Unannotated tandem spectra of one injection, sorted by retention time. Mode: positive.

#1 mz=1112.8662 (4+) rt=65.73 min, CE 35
639.5989	40
648.2698	136
648.9194	58
696.0345	63
704.9932	461
705.9606	65
859.9713	56
1012.9116	158
1013.5988	248
1364.4333	85
1365.1594	102
1408.6703	102
1409.7565	67
1518.5522	124
1519.3094	999
1519.9880	591
1575.7307	56

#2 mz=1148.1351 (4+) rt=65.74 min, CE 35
770.5380	175
827.1128	192
876.7145	381
877.7223	87
912.6014	94
926.0830	382
927.0930	99
961.7224	645
962.5776	168
1334.6561	206
1335.5704	999
1336.2552	354
1358.1538	87
1370.0153	82
1371.0393	418
1371.8876	153
1419.8939	199
1420.7051	344
1421.3286	126
1470.1647	316
1526.7806	125
1583.1569	83

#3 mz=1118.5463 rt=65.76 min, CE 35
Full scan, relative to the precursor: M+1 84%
705.3855	61
794.3640	647
902.5187	46
920.3759	78
956.2913	999
1082.3745	67

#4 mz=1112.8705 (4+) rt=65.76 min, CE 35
591.9371	43
648.5710	253
695.9480	58
705.0717	402
705.9603	49
859.6558	73
1013.2512	275
1364.5750	154
1408.7625	58
1518.7662	285
1519.6271	999
1520.5017	102
1575.9550	68

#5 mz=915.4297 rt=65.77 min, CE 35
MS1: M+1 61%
630.2563	61
664.3041	115
735.2889	88
753.2658	999
861.3939	50

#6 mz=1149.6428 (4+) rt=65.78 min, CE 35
770.5152	108
827.0648	238
828.0177	73
867.8273	92
876.7605	333
877.6858	108
905.1993	86
926.2836	427
927.0535	112
961.7395	559
962.6271	289
1335.6093	999
1336.4501	598
1370.3247	186
1371.5079	411
1372.2347	86
1420.6151	312
1421.4340	246
1469.9889	136
1470.7456	184
1527.1935	138
1674.4523	69

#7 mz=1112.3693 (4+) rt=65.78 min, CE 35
582.9949	44
591.9559	81
639.4297	55
648.3245	245
705.0437	424
859.5408	64
1012.6479	159
1013.4144	44
1364.7468	96
1408.4850	48
1409.3851	68
1518.5653	999
1519.3109	456
1575.1178	68

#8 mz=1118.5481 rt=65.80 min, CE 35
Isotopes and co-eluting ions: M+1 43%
671.3758	52
705.3959	62
794.3008	764
818.4779	40
836.3354	49
902.5179	61
920.5054	60
955.6816	102
956.3279	999
1082.3303	81

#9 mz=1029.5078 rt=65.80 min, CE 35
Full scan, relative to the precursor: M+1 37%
592.3346	191
737.8068	131
738.4270	616
792.4185	40
849.4650	87
867.3425	999
899.6597	56
900.3010	416

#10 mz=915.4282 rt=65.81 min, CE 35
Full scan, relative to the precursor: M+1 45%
630.3700	63
664.4193	135
735.3267	110
753.2855	999
879.1918	44

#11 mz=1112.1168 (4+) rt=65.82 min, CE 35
696.4095	45
704.8705	245
859.9510	75
1050.5598	52
1149.1714	52
1363.8177	115
1408.7570	45
1518.5289	999

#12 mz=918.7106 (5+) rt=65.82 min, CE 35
622.5178	385
623.7380	368
687.0746	991
761.5113	500
827.0392	999
857.4460	287
867.4894	272
868.4169	310
877.0646	607
905.7180	346
926.3167	291
938.4379	425
939.1771	391
946.5600	390
961.5427	590
962.3765	308
980.2327	879
995.0554	403
1045.0577	366
1073.8616	302
1335.0040	762
1420.3112	280

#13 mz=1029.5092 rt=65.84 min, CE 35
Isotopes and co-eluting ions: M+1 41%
592.3910	265
738.3123	880
780.4658	52
849.3855	76
866.5861	142
867.4067	999
899.8879	111
900.4896	473
954.4882	50

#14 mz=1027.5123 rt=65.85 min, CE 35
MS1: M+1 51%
590.3718	279
736.3041	736
790.4197	54
847.3324	109
865.3333	999
898.4447	523

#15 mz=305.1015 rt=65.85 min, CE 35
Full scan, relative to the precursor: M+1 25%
202.9761	999

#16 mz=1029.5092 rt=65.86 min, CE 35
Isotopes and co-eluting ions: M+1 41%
592.3475	98
593.4191	167
737.7761	41
738.5007	314
739.4318	644
850.3838	114
867.3143	217
868.3239	999
900.6532	158
901.4601	555

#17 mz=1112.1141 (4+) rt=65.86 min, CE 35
582.5516	70
591.9641	143
648.4118	171
696.1745	63
704.7896	410
705.4936	95
738.8102	54
810.0222	90
859.4780	159
1013.0226	148
1036.7902	58
1050.4890	117
1182.5742	60
1353.4889	58
1363.5426	88
1364.4141	57
1408.7914	105
1470.1688	59
1518.2457	885
1518.9202	999
1520.1021	70
1574.9364	86

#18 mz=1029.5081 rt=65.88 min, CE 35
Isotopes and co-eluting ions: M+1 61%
592.2833	108
593.4166	210
738.3058	256
739.4263	787
781.4877	57
787.4438	42
850.3065	92
867.3453	234
868.4259	999
900.6045	153
901.4791	502

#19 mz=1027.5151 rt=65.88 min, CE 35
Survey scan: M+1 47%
590.3508	245
736.3201	750
790.3624	56
847.3782	98
865.3300	999
898.4286	399

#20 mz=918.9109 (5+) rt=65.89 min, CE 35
622.4148	321
687.6486	573
761.2283	638
770.4691	471
817.8965	767
827.1245	485
867.1211	398
876.3065	985
890.3047	999
926.6849	424
938.3791	767
939.1255	732
947.0822	476
952.9983	451
961.4268	920
979.8281	418
994.8096	416
1018.3821	412
1138.6252	574
1334.4376	779
1335.4153	544
1369.9769	413

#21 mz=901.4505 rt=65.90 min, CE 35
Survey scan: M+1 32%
616.4457	132
650.4545	207
720.8434	40
721.5557	87
739.3307	999
763.5475	45
847.4635	62
865.4889	69
883.3959	42

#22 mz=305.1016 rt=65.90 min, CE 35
202.9732	999

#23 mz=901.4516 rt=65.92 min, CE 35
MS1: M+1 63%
616.4078	86
650.5040	152
721.3819	103
739.3280	999
763.3911	41
847.4766	44
865.3923	48

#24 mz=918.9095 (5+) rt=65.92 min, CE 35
641.7695	269
686.8517	301
687.6331	321
818.1820	583
827.4744	498
867.5534	678
876.7145	744
890.7328	226
926.0385	291
938.1626	632
938.9980	760
939.6782	230
952.6860	329
961.6072	957
962.4638	235
963.3128	318
980.3904	416
995.8831	321
1026.2629	256
1044.8842	247
1138.3956	489
1335.3700	999

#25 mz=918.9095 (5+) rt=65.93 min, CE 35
611.5638	328
686.3481	386
687.1735	743
704.7364	327
713.8898	309
761.3078	691
770.3644	595
800.5111	309
818.1254	677
827.0726	347
856.5098	481
867.5242	660
890.7648	356
897.8608	336
938.8928	422
961.6467	726
994.6409	346
995.8299	534
1102.0255	340
1193.6965	293
1334.4364	999
1335.2351	745

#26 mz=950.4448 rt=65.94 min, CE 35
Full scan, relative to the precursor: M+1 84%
770.5045	99
788.4501	999

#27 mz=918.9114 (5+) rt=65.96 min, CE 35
623.5327	306
687.3621	600
688.1487	373
762.4078	330
770.4024	360
826.9723	568
827.9647	448
857.3140	473
867.7034	791
877.0386	392
890.2451	311
891.1138	297
925.9495	546
938.5373	631
939.4670	545
947.8540	493
961.7739	999
981.0416	320
995.8909	295
1045.5658	315
1138.5558	503
1335.5116	941

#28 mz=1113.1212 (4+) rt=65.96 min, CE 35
648.5060	178
696.0902	41
704.8849	262
705.6683	71
859.8895	63
1013.6168	159
1051.4468	50
1365.3287	112
1408.8156	51
1519.0629	168
1520.0046	999
1576.2509	50

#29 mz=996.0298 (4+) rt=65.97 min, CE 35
617.0690	323
860.3607	326
862.3525	326
864.5974	343
905.6177	260
914.5574	718
952.8119	342
977.1030	426
1027.7129	239
1070.2008	580
1071.0012	657
1081.6688	372
1083.2783	274
1131.4631	999
1143.4382	266
1203.4871	310
1238.2253	402
1239.5298	314
1249.3794	248
1302.1743	265
1357.6011	428
1372.4113	232

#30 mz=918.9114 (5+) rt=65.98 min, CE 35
482.9825	260
648.3778	292
706.6784	287
817.8412	317
827.1016	348
856.5604	420
867.9717	387
876.6206	518
890.3306	375
897.8500	550
938.1652	580
952.5356	447
961.2415	402
961.9958	704
979.9566	640
995.2788	316
1017.5791	288
1073.1703	347
1138.1481	632
1334.8423	999
1335.7527	401
1419.8802	335

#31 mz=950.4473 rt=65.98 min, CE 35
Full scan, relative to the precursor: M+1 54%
770.3883	121
788.5013	999

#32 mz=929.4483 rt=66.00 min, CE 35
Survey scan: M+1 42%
644.4921	43
678.4058	155
749.3170	100
767.3063	999
875.3234	63
893.3509	56

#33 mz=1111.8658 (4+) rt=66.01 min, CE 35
592.0789	41
648.4681	180
705.0928	408
706.0931	66
1013.2290	134
1013.9224	110
1364.7052	57
1365.5211	84
1408.6787	90
1409.6184	63
1519.1635	457
1520.0582	999
1520.9160	49
1575.6598	46
1576.6699	44

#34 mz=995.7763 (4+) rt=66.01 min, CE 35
496.3344	185
748.1604	124
758.3672	369
770.7992	157
777.0624	146
834.4143	232
860.2903	253
864.2842	203
910.3702	154
913.6964	124
938.6971	135
976.2808	792
980.2195	146
1071.1454	242
1079.4214	330
1081.5936	999
1118.4775	305
1119.4613	273
1188.3966	568
1216.3484	642
1217.0205	149
1265.8273	155

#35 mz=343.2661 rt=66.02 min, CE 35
240.1896	56
314.3207	55
325.1667	999

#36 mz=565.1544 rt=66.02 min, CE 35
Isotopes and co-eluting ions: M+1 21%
271.0680	999
433.1042	532

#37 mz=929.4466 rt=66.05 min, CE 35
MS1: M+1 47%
644.3787	62
678.3656	142
749.2847	103
767.3566	999
875.4055	53
893.3651	48

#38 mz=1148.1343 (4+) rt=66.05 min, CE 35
687.0582	75
770.4365	200
827.0065	268
828.0835	71
876.2568	292
876.9890	219
905.1630	76
912.0817	105
925.5150	85
926.1656	516
961.7162	883
1334.5701	999
1335.3092	974
1369.9872	437
1370.9075	467
1419.4708	205
1420.2155	499
1420.8704	80
1469.0765	238
1469.8716	271
1526.0165	166
1609.6920	92

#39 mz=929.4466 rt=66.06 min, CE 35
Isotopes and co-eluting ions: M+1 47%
645.4053	70
678.4276	55
679.3864	146
750.0341	59
750.6390	42
767.4919	239
768.3310	999
876.5263	46
894.5270	45

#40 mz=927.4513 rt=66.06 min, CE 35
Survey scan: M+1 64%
644.3738	61
676.4332	150
747.3818	97
765.2844	999
873.4265	44

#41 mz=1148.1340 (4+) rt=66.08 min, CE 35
770.3073	116
827.1598	235
876.5254	305
905.1954	58
912.0509	55
926.0958	397
926.9951	76
961.5892	940
962.4956	101
1334.4628	585
1335.3239	999
1357.9017	53
1369.8976	104
1370.6500	361
1419.3459	97
1420.1310	350
1420.8397	64
1469.0428	211
1469.8519	138
1525.5765	118
1526.6620	89
1673.5364	76

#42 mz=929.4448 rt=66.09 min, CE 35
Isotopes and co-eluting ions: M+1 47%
645.4426	60
679.3309	161
750.3189	100
767.4797	202
768.3631	999
810.4495	41
876.4648	52
894.3056	72

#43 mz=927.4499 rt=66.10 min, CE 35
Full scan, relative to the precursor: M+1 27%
644.2935	71
676.3381	171
747.4029	74
764.8415	62
765.4495	999
873.4131	61
891.3806	63

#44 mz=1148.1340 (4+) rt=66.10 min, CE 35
761.5156	118
813.0316	88
817.9296	127
827.1088	326
856.5466	232
867.3757	108
869.4594	173
876.3411	310
903.3457	107
911.7600	135
939.1602	124
952.8434	140
961.3698	597
1018.3853	124
1101.8793	151
1129.4269	188
1334.0897	999
1334.7604	238
1369.7911	671
1419.0250	676
1468.8438	159
1525.4464	179

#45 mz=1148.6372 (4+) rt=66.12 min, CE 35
770.4648	56
771.0958	41
827.1521	367
867.7750	51
869.5330	89
876.4464	324
905.1874	92
912.0659	50
926.1890	449
953.2920	49
960.9724	56
961.7460	730
1334.5391	999
1335.3986	238
1357.7078	69
1369.7500	238
1370.5682	463
1419.3969	356
1420.3219	262
1469.0042	237
1469.7454	111
1525.5150	152

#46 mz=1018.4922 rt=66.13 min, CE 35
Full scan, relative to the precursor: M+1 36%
310.0385	416
378.3050	52
443.4665	48
461.3286	94
529.4938	101
640.4155	42
691.1472	116
709.0259	97
727.3027	267
820.5436	70
837.8219	109
838.4514	337
853.2803	99
856.2607	999
889.3596	275
943.4742	123
982.4550	143
1000.1997	234

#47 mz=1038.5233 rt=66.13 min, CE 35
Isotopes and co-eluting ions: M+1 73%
840.2719	104
909.2322	48
1002.2494	538
1020.2993	999

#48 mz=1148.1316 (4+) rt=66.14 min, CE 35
570.4103	61
729.7435	72
809.2215	119
818.7601	184
876.4237	420
877.0503	150
905.0745	67
911.9141	230
916.8755	78
925.9480	637
961.2484	160
961.8595	96
985.3856	395
1129.6268	99
1334.2371	999
1357.7247	175
1369.7504	265
1419.1655	509
1419.9669	92
1468.7010	280
1525.0800	109
1581.8165	135

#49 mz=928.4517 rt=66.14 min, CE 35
676.4413	58
677.4359	166
748.4117	110
765.4752	226
766.3611	999
892.1949	48

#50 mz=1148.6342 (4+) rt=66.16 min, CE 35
770.5851	165
826.8854	238
862.2836	72
867.2809	59
876.3479	262
877.0297	112
904.8727	107
912.0336	70
926.0195	386
961.5808	539
962.5375	66
1334.5094	999
1335.3665	244
1357.5831	70
1370.0101	364
1370.9938	156
1419.2422	145
1420.0309	231
1469.1619	386
1469.9404	93
1525.7167	114
1526.4591	84

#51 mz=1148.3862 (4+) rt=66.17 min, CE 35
686.2678	82
770.3210	101
813.2911	50
826.8796	405
869.5225	98
876.4365	356
916.9061	79
926.0736	281
952.4475	60
953.3049	59
961.4736	810
962.3251	59
985.3094	46
1018.3070	75
1334.2977	999
1335.1204	190
1370.0616	388
1419.1703	270
1420.2426	121
1468.7977	134
1525.7528	98
1582.8810	51

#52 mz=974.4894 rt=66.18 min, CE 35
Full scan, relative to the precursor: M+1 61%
667.4796	417
685.3668	131
796.3895	118
814.2609	999
829.2509	88
847.1874	69
958.3630	54

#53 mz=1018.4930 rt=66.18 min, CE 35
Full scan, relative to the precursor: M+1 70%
310.1237	410
359.9041	51
529.4380	41
691.5431	48
709.4514	155
727.2092	143
820.4730	55
838.4819	244
856.3613	999
889.2141	183
943.3949	69
982.2633	49
1000.2848	342

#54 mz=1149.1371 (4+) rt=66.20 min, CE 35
770.4623	134
826.8303	232
827.4940	133
876.5170	275
905.0613	108
912.1304	70
926.1296	530
952.6658	69
961.3115	303
962.0547	471
1334.3123	132
1335.0746	999
1335.8273	589
1370.0385	117
1370.8412	514
1419.5077	86
1420.2124	269
1420.9462	232
1469.3643	129
1470.1594	213
1526.2430	77
1526.9227	106

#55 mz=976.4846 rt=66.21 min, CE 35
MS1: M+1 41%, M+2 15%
649.3735	44
667.2994	549
685.2916	152
796.4108	125
814.3217	999
829.3427	73
847.2429	67
958.4561	69

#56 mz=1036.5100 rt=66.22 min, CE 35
840.3590	75
840.9867	45
984.2576	64
1002.3892	526
1020.4006	999

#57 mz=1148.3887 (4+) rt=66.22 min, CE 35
686.5542	71
770.3914	115
826.8538	439
876.3054	327
876.9674	180
904.7906	131
925.7719	352
926.5511	218
952.5697	88
961.3837	643
962.1099	127
1137.2537	172
1334.1593	569
1334.9384	999
1369.7937	471
1370.5857	107
1419.4376	994
1420.2987	250
1469.2233	386
1525.1924	86
1525.9923	100
1582.1199	77

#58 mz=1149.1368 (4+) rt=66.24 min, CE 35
770.4238	255
827.0184	356
876.4585	405
877.6370	89
904.7452	99
911.9167	81
926.0558	567
926.9462	178
961.6064	813
962.4761	203
1334.1971	143
1335.0632	999
1335.9047	684
1369.9757	197
1370.8727	638
1371.4835	95
1419.8705	345
1420.6720	473
1469.5282	298
1470.4120	162
1525.9998	123
1526.6952	91

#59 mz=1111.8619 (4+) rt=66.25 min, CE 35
591.6903	65
648.3466	166
695.9472	40
704.8553	213
705.6143	78
1012.6307	79
1013.3264	124
1050.4924	67
1363.7383	52
1364.6099	89
1408.5695	60
1518.2418	90
1519.2867	999

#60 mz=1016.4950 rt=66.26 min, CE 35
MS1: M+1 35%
308.1711	335
461.2394	100
470.3851	45
529.2117	69
622.4711	40
689.4728	58
707.3888	171
725.3787	112
836.2977	299
853.6537	54
854.3691	999
887.2974	278
998.2502	262

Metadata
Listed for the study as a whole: Petroselinum crispum, blank sample
Mass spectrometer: LTQ-FT (Thermo Fisher Scientific)
Run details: tissue: shoot; treatment: greenhouse grown, 34S labeled; organism: Petroselinum crispum; cultivar: Paramount
Project: LC-MS analysis of parsley
